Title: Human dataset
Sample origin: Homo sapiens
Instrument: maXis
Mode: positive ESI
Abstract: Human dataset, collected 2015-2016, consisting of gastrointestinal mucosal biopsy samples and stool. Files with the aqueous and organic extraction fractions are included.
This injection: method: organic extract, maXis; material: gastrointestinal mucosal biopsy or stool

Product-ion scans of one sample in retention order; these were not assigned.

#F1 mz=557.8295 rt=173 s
102.0675 (85), 105.0765 (29), 124.0822 (67), 133.0863 (100), 144.0773 (79), 146.0978 (33), 147.0797 (29), 169.0945 (31), 176.0881 (30), 177.1094 (47), 180.0270 (32), 186.0793 (29), 188.1035 (41), 201.1240 (46), 227.0608 (29), 228.1387 (31), 229.1599 (29), 238.0284 (31), 255.0677 (32), 296.0706 (28), 305.1544 (29), 327.1678 (35), 338.1527 (31), 376.9236 (30), 395.0901 (29), 412.2422 (29), 433.1978 (31), 436.7426 (32)

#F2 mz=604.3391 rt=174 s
102.0692 (20), 106.8861 (9), 113.0612 (8), 116.0704 (9), 124.0807 (21), 125.0880 (10), 127.0857 (9), 133.0854 (64), 146.0911 (10), 155.0994 (17), 175.0988 (11), 177.1129 (30), 188.1482 (10), 215.1375 (9), 221.1428 (14), 233.0760 (9), 244.1276 (10), 266.1655 (9), 285.1177 (11), 365.6575 (9), 366.0453 (10), 415.1665 (9), 474.9326 (9), 554.1926 (11), 567.3300 (10), 595.6954 (9), 601.8568 (10), 604.3371 (100)

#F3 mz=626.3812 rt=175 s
102.0676 (6), 120.0820 (5), 124.0822 (5), 133.0861 (13), 133.1056 (5), 168.1187 (4), 177.1130 (14), 268.9292 (4), 274.9332 (4), 290.9264 (4), 311.9548 (4), 355.9401 (4), 393.9754 (5), 394.9754 (5), 396.9604 (4), 415.9839 (8), 457.9951 (5), 475.9935 (6), 477.0023 (8), 478.9956 (6), 540.0115 (5), 541.0150 (20), 542.0176 (8), 559.0249 (8), 622.0319 (12), 623.0363 (100), 623.1547 (6), 624.0377 (38)

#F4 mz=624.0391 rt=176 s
393.9743 (4), 413.9805 (3), 455.9899 (3), 475.9993 (3), 477.9934 (5), 540.0101 (14), 558.0215 (4), 622.0355 (100), 624.0403 (2)

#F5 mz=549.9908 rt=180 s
102.0664 (99), 115.0746 (14), 124.0790 (32), 130.0465 (9), 131.0625 (11), 133.0856 (100), 135.0928 (9), 141.0693 (10), 144.0748 (30), 146.0941 (17), 155.0997 (18), 159.1043 (13), 160.9903 (12), 166.0901 (15), 175.0932 (12), 177.1114 (36), 178.1142 (24), 181.0873 (10), 196.0815 (10), 221.1373 (13), 240.1145 (12), 243.1364 (13), 319.0110 (10), 339.1953 (10), 391.2393 (11), 393.1983 (12), 403.1975 (12), 438.1062 (10)

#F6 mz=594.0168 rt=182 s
102.0678 (46), 117.0899 (14), 124.0787 (42), 129.0685 (9), 131.0384 (8), 133.0851 (100), 134.0875 (13), 144.0770 (26), 146.0931 (19), 152.0674 (9), 155.1005 (25), 166.0869 (20), 168.1044 (11), 175.0928 (9), 177.1097 (74), 178.1136 (9), 196.0862 (9), 221.1350 (14), 233.0783 (11), 265.1584 (9), 281.1313 (9), 314.1994 (11), 319.1088 (9), 339.1974 (9), 393.2076 (9), 487.1416 (8), 525.2762 (8), 549.3217 (9)

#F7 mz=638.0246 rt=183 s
102.0635 (47), 110.0672 (7), 111.0699 (9), 124.0762 (17), 129.1009 (7), 131.0644 (14), 133.0806 (100), 144.0722 (14), 146.0874 (15), 155.0929 (21), 166.0838 (9), 168.0988 (8), 175.0885 (12), 177.1072 (36), 182.0482 (9), 188.0950 (20), 189.0983 (8), 190.1126 (10), 221.1279 (16), 227.0915 (7), 262.1154 (7), 347.1578 (7), 351.1636 (8), 369.1738 (7), 568.2787 (6), 595.1483 (6), 602.0025 (6), 613.3209 (6)

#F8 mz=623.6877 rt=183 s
393.9575 (2), 455.9695 (2), 475.9771 (3), 477.9709 (5), 539.9860 (13), 557.9962 (4), 622.0079 (100)

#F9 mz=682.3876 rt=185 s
102.0646 (43), 117.0880 (13), 124.0760 (43), 131.0669 (10), 132.0338 (9), 133.0811 (100), 144.0710 (47), 155.0940 (18), 159.0546 (10), 166.0840 (16), 168.1015 (9), 174.0666 (10), 177.1071 (48), 179.0996 (11), 188.0963 (12), 218.0877 (10), 221.1244 (12), 235.7843 (9), 282.8434 (9), 328.1645 (9), 368.0090 (9), 375.9832 (9), 383.1894 (12), 412.0406 (9), 622.0109 (24), 623.0086 (12), 655.3645 (10), 665.6736 (9)

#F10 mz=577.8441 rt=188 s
102.0669 (53), 117.9232 (8), 124.0795 (18), 131.0436 (7), 131.0650 (12), 133.0852 (100), 137.0551 (8), 139.0375 (8), 146.0935 (21), 152.0550 (7), 161.0655 (7), 164.0898 (7), 166.0890 (17), 168.0603 (9), 177.1113 (75), 181.1011 (7), 196.0801 (7), 205.0870 (8), 206.7729 (7), 221.1402 (11), 232.1311 (7), 235.7882 (7), 299.1364 (8), 347.2343 (7), 374.0887 (8), 440.2119 (7), 507.2844 (8), 559.7769 (7)

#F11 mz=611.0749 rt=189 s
102.0601 (63), 110.0642 (5), 115.0676 (5), 117.0822 (5), 124.0722 (35), 131.0629 (15), 133.0768 (100), 134.0767 (11), 144.0676 (16), 146.0838 (17), 155.0885 (12), 166.0780 (15), 168.0934 (14), 175.0749 (6), 177.0996 (46), 178.1027 (5), 182.0462 (6), 184.0585 (7), 188.0919 (6), 196.0708 (8), 199.1123 (6), 201.1042 (6), 221.1237 (14), 243.1038 (5), 277.0779 (6), 309.1671 (5), 391.1597 (5), 569.2819 (8)

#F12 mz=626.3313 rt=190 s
102.0599 (28), 111.0636 (8), 124.0720 (35), 133.0762 (84), 134.0819 (9), 137.0527 (6), 144.0667 (26), 146.0831 (22), 147.0066 (6), 155.0889 (8), 166.0780 (9), 168.0943 (13), 174.0577 (10), 177.1002 (65), 178.1028 (8), 188.0878 (12), 190.1039 (6), 219.1065 (7), 221.1213 (18), 232.1149 (9), 287.1252 (6), 393.9463 (7), 539.9655 (6), 540.9703 (13), 541.9678 (8), 558.9788 (6), 622.9891 (100), 623.9885 (23)

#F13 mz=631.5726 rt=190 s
102.0600 (55), 111.0624 (6), 113.0511 (5), 115.0670 (6), 117.0828 (6), 124.0722 (57), 133.0766 (100), 134.0803 (11), 137.0524 (6), 138.0254 (4), 144.0674 (10), 146.0827 (29), 155.0878 (13), 159.0890 (9), 166.0775 (11), 168.0951 (11), 175.0849 (5), 177.0999 (50), 188.0900 (13), 190.1068 (4), 199.1112 (7), 221.1218 (7), 232.1138 (5), 265.1464 (7), 292.1125 (4), 309.1693 (4), 437.2047 (7), 614.2958 (5)

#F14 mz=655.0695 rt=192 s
102.0552 (49), 111.0614 (7), 113.0485 (5), 115.0610 (6), 124.0658 (39), 131.0543 (7), 133.0708 (100), 138.0179 (8), 144.0611 (12), 146.0763 (24), 152.0408 (5), 155.0802 (28), 155.1030 (6), 157.0692 (6), 164.0853 (6), 166.0701 (10), 168.0847 (17), 174.0527 (6), 177.0919 (53), 178.0963 (7), 188.0805 (9), 190.0999 (7), 199.0673 (5), 199.0984 (8), 210.0892 (8), 218.0734 (6), 221.1124 (10), 265.1314 (6)

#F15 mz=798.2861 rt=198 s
102.0746 (25), 111.0811 (4), 113.0672 (8), 115.0817 (3), 117.0972 (7), 124.0893 (36), 131.0789 (5), 133.0950 (100), 134.0986 (9), 137.0708 (4), 144.0867 (12), 146.1035 (26), 155.1088 (16), 159.1127 (4), 166.1010 (10), 168.1191 (7), 175.1063 (6), 177.1246 (44), 178.1305 (4), 182.0712 (3), 188.1153 (6), 190.1334 (4), 199.1383 (6), 210.1318 (5), 219.1348 (3), 221.1536 (11), 232.1477 (5), 481.2919 (3)

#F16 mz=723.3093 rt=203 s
102.0496 (53), 113.0388 (17), 117.0715 (15), 124.0583 (74), 131.0426 (10), 133.0619 (100), 144.0506 (18), 146.0680 (43), 155.0724 (20), 159.0731 (15), 166.0604 (29), 168.0785 (15), 175.0643 (13), 177.0822 (90), 178.0820 (9), 179.0847 (8), 182.0255 (8), 188.0709 (18), 199.0888 (13), 210.0804 (18), 221.0987 (34), 232.0908 (16), 233.0284 (10), 243.1078 (10), 254.0981 (11), 277.0475 (9), 526.1902 (8), 701.2648 (9)

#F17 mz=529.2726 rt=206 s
102.0584 (35), 124.0692 (95), 131.0489 (48), 133.0531 (26), 133.0724 (42), 137.0519 (30), 144.0626 (58), 145.0046 (30), 146.0796 (39), 152.0472 (28), 166.0739 (39), 174.0558 (44), 175.0665 (27), 177.0965 (70), 182.0417 (28), 189.0045 (100), 196.0682 (33), 207.0141 (76), 221.1185 (27), 225.0204 (98), 243.0331 (53), 277.0706 (34), 339.0596 (34), 340.0640 (28), 353.1631 (28), 357.0718 (43), 375.0763 (49), 437.2028 (30)

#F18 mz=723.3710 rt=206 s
102.0564 (44), 133.0733 (82), 144.0650 (56), 145.0027 (39), 146.0788 (34), 166.0736 (73), 175.0780 (48), 177.0957 (82), 188.0852 (36), 190.1040 (35), 195.0222 (44), 210.0988 (60), 218.0788 (44), 232.1093 (38), 233.0538 (42), 240.0892 (32), 254.1183 (59), 262.0985 (52), 277.0682 (100), 284.1076 (30), 303.0847 (29), 329.1337 (33), 349.1593 (28), 447.1922 (35), 481.2171 (46), 507.2285 (30), 525.2439 (28), 648.2934 (43)

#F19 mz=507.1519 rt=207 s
102.0633 (14), 105.0651 (24), 133.0595 (92), 133.0793 (15), 134.0621 (18), 177.1059 (16), 189.0154 (91), 190.0187 (9), 190.0917 (9), 207.0261 (100), 208.0300 (10), 225.0361 (89), 226.0482 (10), 240.1031 (12), 243.0455 (65), 267.0416 (9), 282.0622 (25), 300.0716 (12), 310.0518 (8), 314.0446 (12), 339.0782 (44), 354.0473 (10), 357.0890 (30), 358.0923 (13), 372.0544 (18), 373.0564 (9), 375.0988 (34), 376.1006 (10)

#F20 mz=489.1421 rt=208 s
92.8623 (8), 124.0778 (8), 127.8959 (11), 133.0598 (14), 133.0780 (14), 146.0310 (13), 174.0682 (9), 177.1062 (13), 178.8154 (9), 189.0159 (100), 190.0169 (8), 193.1039 (8), 207.0267 (59), 225.0359 (56), 226.0360 (13), 243.0457 (26), 244.0496 (10), 250.2062 (8), 259.0992 (9), 298.1084 (10), 306.1433 (9), 313.1916 (19), 318.1499 (11), 331.2015 (12), 340.8197 (8), 357.0854 (15), 375.0964 (19), 376.0975 (11)

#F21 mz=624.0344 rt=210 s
133.0852 (2), 331.9530 (2), 393.9699 (4), 413.9733 (2), 415.9726 (2), 455.9860 (3), 475.9916 (3), 477.9885 (6), 540.0052 (14), 558.0177 (5), 622.0287 (100), 624.0327 (3)

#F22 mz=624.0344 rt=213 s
331.9534 (2), 393.9707 (3), 415.9735 (2), 455.9861 (3), 475.9926 (4), 477.9899 (6), 540.0057 (14), 558.0157 (5), 622.0292 (100), 624.0342 (3)

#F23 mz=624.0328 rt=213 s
331.9523 (2), 393.9703 (4), 413.9752 (3), 415.9720 (3), 455.9875 (3), 475.9931 (3), 477.9886 (6), 540.0056 (14), 541.0078 (2), 558.0172 (5), 622.0293 (100), 624.0350 (3)

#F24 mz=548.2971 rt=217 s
124.0841 (10), 130.0432 (11), 131.0026 (8), 133.0829 (18), 141.0627 (8), 151.1111 (10), 156.9926 (8), 163.0803 (9), 175.1214 (9), 184.0719 (100), 185.0780 (14), 207.0500 (8), 212.1407 (8), 213.1146 (8), 218.0117 (9), 221.1457 (9), 223.1366 (8), 232.0880 (8), 233.0708 (9), 240.1237 (8), 276.9222 (8), 291.0880 (9), 293.1704 (8), 343.0611 (8), 365.2335 (14), 370.9578 (8), 428.3010 (10), 494.0046 (17)

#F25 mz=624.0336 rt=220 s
331.9510 (3), 393.9702 (4), 415.9712 (2), 455.9876 (3), 475.9922 (3), 477.9895 (6), 540.0051 (16), 558.0171 (4), 622.0292 (100), 624.0321 (2)

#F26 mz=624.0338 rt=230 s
331.9535 (2), 351.9605 (2), 393.9700 (4), 413.9761 (3), 415.9708 (3), 455.9875 (3), 475.9926 (3), 477.9884 (6), 540.0047 (15), 558.0157 (5), 622.0293 (100), 624.0334 (3)

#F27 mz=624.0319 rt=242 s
393.9697 (3), 413.9761 (3), 415.9726 (2), 455.9867 (3), 475.9948 (4), 477.9873 (5), 540.0057 (13), 558.0157 (4), 622.0287 (100), 624.0320 (3)

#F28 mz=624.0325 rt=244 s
331.9524 (3), 351.9597 (2), 393.9700 (4), 413.9749 (2), 415.9738 (3), 455.9880 (3), 475.9924 (4), 477.9875 (6), 540.0042 (15), 541.0057 (3), 558.0143 (5), 622.0283 (100), 624.0326 (3)

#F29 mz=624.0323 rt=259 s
393.9693 (4), 413.9771 (3), 415.9705 (2), 455.9863 (3), 475.9919 (4), 477.9880 (5), 540.0045 (14), 541.0068 (2), 558.0154 (5), 622.0285 (100), 624.0322 (4)

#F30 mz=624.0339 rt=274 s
289.9425 (2), 331.9539 (3), 351.9594 (2), 393.9701 (5), 413.9765 (3), 415.9706 (3), 455.9853 (4), 475.9919 (5), 477.9884 (7), 540.0049 (14), 541.0056 (3), 558.0156 (5), 622.0291 (100), 624.0356 (4)

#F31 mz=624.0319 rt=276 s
331.9524 (2), 393.9700 (4), 413.9756 (3), 455.9867 (4), 475.9922 (4), 477.9877 (6), 540.0045 (17), 541.0085 (2), 558.0148 (3), 622.0287 (100), 624.0305 (3)

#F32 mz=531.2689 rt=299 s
47.9400 (4), 91.0529 (4), 101.0574 (3), 103.0393 (3), 103.0530 (3), 104.0656 (3), 107.0845 (6), 115.0490 (4), 117.0713 (5), 118.0851 (17), 119.0841 (100), 120.0876 (12), 124.0769 (3), 129.0555 (5), 133.0629 (15), 135.0782 (15), 136.0770 (4), 157.0986 (4), 177.0871 (3), 184.0675 (4), 225.0215 (4), 233.0763 (3), 236.1558 (3), 261.1044 (3), 263.1222 (11), 282.1379 (3), 306.0772 (3), 392.1097 (3)

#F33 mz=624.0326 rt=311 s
331.9527 (3), 393.9691 (5), 413.9775 (2), 455.9859 (3), 475.9917 (4), 477.9896 (6), 540.0047 (14), 558.0146 (7), 622.0285 (100), 624.0339 (3)

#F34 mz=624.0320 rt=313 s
331.9528 (2), 393.9710 (4), 413.9765 (3), 415.9721 (2), 455.9883 (4), 475.9927 (3), 477.9884 (6), 540.0053 (16), 541.0079 (2), 558.0151 (5), 622.0287 (100), 624.0329 (3)

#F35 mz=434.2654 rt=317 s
113.9807 (58), 130.1079 (73), 133.1043 (58), 136.0860 (62), 136.9361 (64), 137.0944 (72), 158.9040 (58), 162.9182 (90), 170.0427 (86), 174.9717 (59), 184.0722 (78), 225.9608 (60), 229.0549 (67), 246.0371 (60), 283.2767 (58), 295.1943 (77), 298.8857 (65), 303.1199 (84), 307.9467 (65), 317.1749 (85), 321.2021 (62), 335.1151 (60), 337.1111 (61), 342.2190 (69), 376.1757 (63), 377.2627 (100), 378.1947 (69), 391.1359 (71)

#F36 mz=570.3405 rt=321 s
133.0882 (7), 136.0627 (9), 136.9849 (7), 175.9828 (7), 184.0729 (100), 185.0708 (11), 201.1184 (7), 205.9335 (8), 209.0803 (8), 210.0892 (13), 215.0898 (7), 261.9928 (7), 262.0475 (7), 266.1889 (8), 272.8525 (9), 273.1483 (8), 277.0682 (7), 277.8098 (8), 299.1127 (8), 299.9279 (8), 313.2685 (8), 357.0370 (8), 362.1559 (7), 370.4187 (7), 414.8013 (7), 429.7921 (7), 448.9321 (8), 473.8264 (7)

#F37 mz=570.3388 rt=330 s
104.1071 (20), 105.1092 (4), 124.9987 (7), 136.0351 (4), 140.0687 (4), 147.1137 (5), 173.0288 (4), 184.0730 (100), 184.1028 (7), 211.1319 (4), 224.0644 (5), 239.0898 (6), 240.0987 (9), 256.0916 (4), 264.3145 (5), 281.1009 (4), 299.1127 (9), 312.1229 (14), 313.1310 (7), 326.1299 (6), 337.2797 (7), 341.1590 (6), 382.2002 (5), 398.9008 (4), 453.0904 (4), 455.1808 (5), 473.1922 (8), 474.2006 (6)

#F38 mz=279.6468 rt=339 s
97.8574 (11), 104.1066 (34), 109.0626 (10), 112.9922 (37), 118.9207 (58), 119.9241 (10), 125.0002 (15), 131.0001 (35), 135.9212 (14), 136.9309 (100), 137.0012 (10), 138.9462 (12), 139.0329 (20), 147.0390 (10), 154.9406 (28), 162.9459 (55), 163.9538 (17), 172.9541 (29), 180.9565 (26), 184.0736 (99), 185.0735 (16), 186.9360 (11), 192.9574 (11), 198.9675 (17), 210.9663 (29), 216.9831 (12), 228.9767 (13), 229.0128 (10)

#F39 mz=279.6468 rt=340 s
104.1064 (59), 112.9896 (44), 118.9196 (40), 124.9993 (36), 129.0716 (8), 130.0875 (7), 135.9214 (15), 136.9303 (55), 138.9789 (9), 149.0255 (7), 154.9403 (29), 162.9455 (36), 172.9532 (16), 176.9953 (7), 180.9147 (9), 180.9576 (51), 182.9602 (8), 184.0728 (100), 192.9589 (26), 198.9675 (41), 199.9755 (7), 203.1786 (9), 208.0049 (7), 210.9689 (26), 226.0185 (9), 240.0265 (10), 240.0995 (9), 242.1056 (7)

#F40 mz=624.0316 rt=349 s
393.9713 (3), 413.9765 (2), 415.9717 (2), 455.9848 (2), 475.9920 (3), 477.9874 (5), 540.0057 (12), 558.0157 (4), 622.0292 (100), 624.0355 (2)

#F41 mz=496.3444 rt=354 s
104.1075 (40), 105.1102 (2), 125.0000 (16), 166.0625 (5), 184.0755 (100), 185.0764 (12), 258.1101 (5), 313.2735 (10), 478.3292 (8), 496.3416 (21)

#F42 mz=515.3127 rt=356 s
104.1064 (69), 105.1096 (4), 146.9810 (17), 162.9476 (6), 163.0157 (2), 180.9552 (5), 181.0253 (4), 184.0728 (10), 198.9663 (4), 212.0527 (3), 236.9813 (3), 240.0983 (6), 313.2724 (31), 314.2746 (5), 316.9474 (3), 334.9613 (5), 415.2166 (4), 437.1996 (2), 449.1952 (6), 459.2471 (100), 460.2516 (16), 467.2068 (3), 475.2113 (3), 478.2589 (4), 478.3276 (11), 479.3288 (4), 485.7766 (4), 515.3101 (4)

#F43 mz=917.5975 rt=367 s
155.0098 (4), 198.0515 (3), 216.0629 (6), 266.2835 (13), 267.2855 (4), 284.2949 (10), 308.2943 (7), 339.2895 (89), 340.2921 (22), 341.2932 (3), 364.2617 (4), 419.2550 (8), 420.2856 (10), 421.2904 (3), 438.2974 (58), 439.2999 (15), 440.3025 (2), 462.2974 (24), 463.2974 (6), 480.3085 (100), 481.3113 (23), 482.3125 (6), 482.3544 (2)

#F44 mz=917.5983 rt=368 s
155.0104 (6), 198.0518 (3), 216.0617 (6), 265.2526 (2), 266.2839 (14), 267.2901 (3), 284.2943 (6), 308.2939 (8), 309.2972 (2), 339.2891 (100), 340.2917 (22), 341.2966 (3), 364.2594 (3), 395.2547 (2), 419.2536 (10), 420.2843 (6), 438.2969 (55), 439.2997 (13), 440.3029 (2), 462.2972 (22), 463.2998 (6), 480.3083 (79), 481.3098 (21), 482.3122 (4)

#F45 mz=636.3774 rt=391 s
66.9116 (4), 93.0692 (4), 124.9971 (4), 129.0655 (5), 184.0704 (100), 185.0733 (12), 186.0767 (4), 195.1815 (5), 214.9562 (4), 225.0089 (4), 246.0865 (9), 287.1507 (4), 293.1981 (4), 321.2482 (5), 339.2895 (7), 343.2307 (7), 355.0900 (4), 364.1997 (5), 371.0842 (6), 371.1761 (4), 419.1844 (5), 436.8375 (5), 441.2068 (5), 459.2119 (6), 463.2067 (4), 533.2253 (4), 555.1854 (7), 636.3758 (12)

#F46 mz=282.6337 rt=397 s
97.0685 (9), 97.1018 (10), 111.1232 (10), 118.9196 (30), 125.0007 (10), 129.0308 (9), 133.8966 (10), 136.9306 (100), 138.1156 (13), 154.9413 (42), 172.9550 (18), 184.0770 (12), 187.9363 (19), 189.9358 (12), 192.9568 (21), 194.9227 (11), 195.9704 (14), 196.9428 (12), 197.9427 (9), 199.1108 (9), 219.2288 (9), 225.9577 (10), 228.9742 (21), 242.9321 (10), 243.2482 (11), 252.9191 (9), 279.0005 (10), 279.9775 (9)

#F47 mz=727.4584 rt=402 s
124.0802 (4), 142.0255 (4), 145.0595 (5), 166.0948 (5), 184.0728 (15), 195.1393 (4), 204.8994 (3), 205.1584 (4), 222.0892 (5), 268.9723 (4), 299.1229 (4), 341.3049 (5), 377.0321 (5), 417.2970 (4), 432.1815 (4), 444.7840 (5), 452.7392 (4), 455.1610 (4), 457.1698 (3), 468.2220 (4), 470.4442 (4), 487.0715 (4), 505.3925 (5), 544.1703 (4), 578.3458 (4), 609.0993 (4), 713.8196 (4), 727.4604 (100)

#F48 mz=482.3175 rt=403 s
155.0075 (4), 310.3048 (13), 311.3073 (4), 341.2996 (100), 342.3026 (16), 343.3040 (2)

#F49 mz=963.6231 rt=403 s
198.0475 (2), 216.0592 (5), 310.3058 (5), 341.2990 (74), 342.3016 (16), 421.2632 (10), 422.2673 (2), 464.3048 (23), 465.3074 (7), 482.3159 (100), 483.3182 (23), 484.3195 (4)

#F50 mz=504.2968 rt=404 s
120.9645 (8), 131.0848 (3), 136.9300 (6), 145.9924 (6), 164.0047 (3), 176.9890 (5), 192.9533 (3), 194.9991 (19), 210.9627 (5), 216.8917 (3), 290.9279 (6), 308.9390 (9), 341.2985 (38), 341.3708 (3), 342.3034 (8), 346.9593 (5), 364.9609 (5), 381.2909 (5), 443.2450 (16), 444.2496 (3), 459.2123 (7), 460.2173 (4), 461.2551 (100), 462.2592 (29), 463.2599 (3), 477.2200 (16), 495.2274 (3), 504.2951 (7)

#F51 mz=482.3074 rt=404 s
98.9797 (2), 155.0033 (4), 310.2971 (16), 311.2988 (4), 341.2915 (100), 342.2938 (20), 343.2952 (3)
